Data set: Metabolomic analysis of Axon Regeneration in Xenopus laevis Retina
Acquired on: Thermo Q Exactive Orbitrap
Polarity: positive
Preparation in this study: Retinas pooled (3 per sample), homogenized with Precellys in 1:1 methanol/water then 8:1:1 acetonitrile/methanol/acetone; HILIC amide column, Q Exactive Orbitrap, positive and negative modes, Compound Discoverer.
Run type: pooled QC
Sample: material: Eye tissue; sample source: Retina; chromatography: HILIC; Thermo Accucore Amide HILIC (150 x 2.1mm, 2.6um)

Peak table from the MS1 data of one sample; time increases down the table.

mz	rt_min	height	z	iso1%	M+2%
509.2867	1.72	1.7e5	-	-	-
472.3626	1.72	1.6e5	-	-	-
546.3993	1.72	1.6e5	-	-	-
210.1335	1.72	1.6e5	-	-	-
106.0867	1.72	1.6e5	-	-	-
336.2740	1.72	1.6e5	-	-	-
312.2375	1.72	1.6e5	-	-	-
729.4180	1.72	1.5e5	-	-	-
607.3289	1.72	1.5e5	-	-	-
499.2219	1.72	1.5e5	-	-	-
519.2771	1.77	2.2e5	-	-	-
634.4516	1.77	1.3e5	-	-	-
210.1696	1.77	1.2e5	-	-	-
542.2645	1.77	1.1e5	-	-	-
478.3113	1.77	1.1e5	-	-	-
197.1283	1.77	9.2e4	-	-	-
445.3345	1.77	9.0e4	-	-	-
520.3319	1.79	1.2e6	1	24	-
602.3735	1.79	6.8e5	1	28	-
326.2531	1.79	3.1e5	-	-	-
213.1523	1.79	3.0e5	-	-	-
328.1385	1.79	3.0e5	-	-	-
400.3052	1.79	2.3e5	-	-	-
350.3259	1.79	2.2e5	-	-	-
604.3533	1.79	1.7e5	-	-	-
524.3152	1.79	1.6e5	-	-	-
358.2582	1.79	1.4e5	-	-	-
334.1586	1.79	1.3e5	-	-	-
709.5137	1.79	1.2e5	-	-	-
420.3310	1.79	1.2e5	-	-	-
428.3365	1.79	1.1e5	-	-	-
458.1442	1.79	1.1e5	-	-	-
364.3413	1.79	1.1e5	-	-	-
678.4773	1.79	1.1e5	-	-	-
327.1334	1.79	9.7e4	-	-	-
378.1975	1.79	9.1e4	-	-	-
709.4909	1.79	8.5e4	-	-	-
330.2269	1.81	4.3e5	-	-	-
254.1957	1.81	8.9e4	-	-	-
79.9903	1.93	6.4e5	-	-	-
